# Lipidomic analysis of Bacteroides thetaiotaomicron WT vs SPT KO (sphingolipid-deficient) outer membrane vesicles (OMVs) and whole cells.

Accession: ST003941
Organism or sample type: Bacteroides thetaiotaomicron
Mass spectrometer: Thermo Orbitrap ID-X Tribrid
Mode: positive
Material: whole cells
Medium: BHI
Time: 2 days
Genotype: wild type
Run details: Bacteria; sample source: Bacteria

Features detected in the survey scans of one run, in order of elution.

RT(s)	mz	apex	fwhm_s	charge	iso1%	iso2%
219	391.361	1.0e5	2	-	-	-
219	738.355	2.5e5	2	1	48	-
219	338.267	1.3e5	2	1	20	-
219	295.227	1.2e5	3	1	22	-
219	293.232	6.4e4	3	-	-	-
219	598.359	6.2e4	2	-	-	-
219	264.157	6.2e4	4	-	-	-
219	354.285	5.8e4	6	-	-	-
219	249.110	5.8e4	2	-	-	-
219	331.002	3.8e5	2	1	8	13
219	350.987	1.7e5	2	-	-	-
219	353.230	1.5e5	3	1	19	-
219	666.333	9.4e4	2	1	45	-
219	245.201	7.0e4	2	-	-	-
219	237.233	6.5e4	2	-	-	-
219	415.269	5.9e4	7	1	26	-
219	254.994	5.8e4	2	-	-	-
220	348.990	1.6e5	2	-	-	-
220	312.113	1.0e5	2	-	-	-
220	381.311	6.4e4	2	-	-	-
220	263.056	2.4e5	2	-	-	-
220	223.064	2.0e5	2	-	-	-
220	263.081	1.1e5	2	-	-	-
220	325.212	9.2e4	2	1	17	-
220	240.196	6.8e4	2	-	-	-
220	594.312	5.9e4	2	-	-	-
220	436.363	5.8e4	2	-	-	-
220	257.033	5.2e4	2	-	-	-
221	333.167	2.6e5	2	1	16	-
221	620.292	8.9e4	2	1	30	-
221	332.183	8.0e4	4	-	-	-
221	326.305	6.2e4	2	-	-	-
221	418.353	5.8e4	4	1	34	-
221	483.353	5.3e4	2	-	-	-
221	311.185	3.6e5	2	1	15	-
221	344.316	2.7e5	3	1	21	-
221	279.217	2.1e5	2	1	12	-
221	358.332	8.6e4	2	1	24	-
221	295.274	6.5e4	2	-	-	-
221	296.220	1.9e5	2	1	18	-
221	337.105	1.8e5	2	-	-	-
221	309.204	1.6e5	2	-	-	-
221	901.368	1.3e5	2	1	52	-
221	242.211	1.0e5	2	-	-	-
221	264.194	5.2e4	4	-	-	-
222	557.257	1.9e5	3	1	29	-
222	346.332	1.1e5	3	1	19	-
222	552.302	7.0e4	3	1	33	-
222	824.392	2.9e5	2	1	36	-
222	467.204	1.3e5	2	-	-	-
222	322.272	7.0e4	2	-	-	-
222	360.251	6.6e4	2	-	-	-
223	300.290	2.2e5	2	1	22	-
223	225.091	1.2e5	2	-	-	-
223	269.172	1.2e5	2	-	-	-
223	371.240	9.6e4	2	-	-	-
223	262.123	9.1e4	2	-	-	-
223	377.173	8.9e4	2	-	-	-
223	282.279	7.9e4	2	-	-	-
223	502.193	7.4e4	4	1	19	-
223	295.190	3.7e5	2	1	20	-
223	450.270	1.3e5	3	1	25	-
223	752.370	1.2e5	2	1	36	-
223	455.225	1.0e5	2	1	23	-
223	236.201	8.8e4	2	-	-	-
223	337.180	8.3e4	3	1	30	-
223	484.348	1.9e5	2	1	25	-
223	401.125	1.7e5	2	1	24	-
223	339.155	1.7e5	2	1	19	-
223	254.211	1.2e5	3	1	13	-
223	415.141	1.1e5	2	-	-	-
223	365.164	9.4e4	2	-	-	-
223	469.112	9.1e4	2	-	-	-
223	545.098	6.9e4	2	-	-	-
223	235.169	6.9e4	3	-	-	-
223	258.206	6.7e4	2	-	-	-
223	280.188	6.4e4	2	-	-	-
223	477.111	6.3e4	2	-	-	-
224	299.162	2.2e5	2	1	26	-
224	572.401	1.3e5	3	1	29	-
224	242.284	1.2e5	2	-	-	-
224	680.349	8.8e4	2	-	-	-
224	483.128	7.9e4	2	-	-	-
224	237.185	7.4e4	3	-	-	-
224	238.144	6.6e4	2	-	-	-
224	463.095	5.3e4	2	-	-	-
224	370.332	1.5e5	3	1	22	-
224	987.405	8.4e4	2	1	56	-
224	443.264	8.1e4	4	-	-	-
224	429.281	7.3e4	3	-	-	-
224	305.121	6.5e4	4	-	-	-
225	273.206	1.3e5	2	-	-	-
225	286.274	1.1e5	3	1	15	-
225	228.269	1.1e5	2	-	-	-
225	259.190	8.3e4	2	-	-	-
225	706.329	7.8e4	2	1	32	-
225	267.157	6.9e4	2	-	-	-
225	263.201	6.4e4	3	-	-	-
225	415.212	6.3e4	2	-	-	-
225	227.162	5.8e4	2	-	-	-
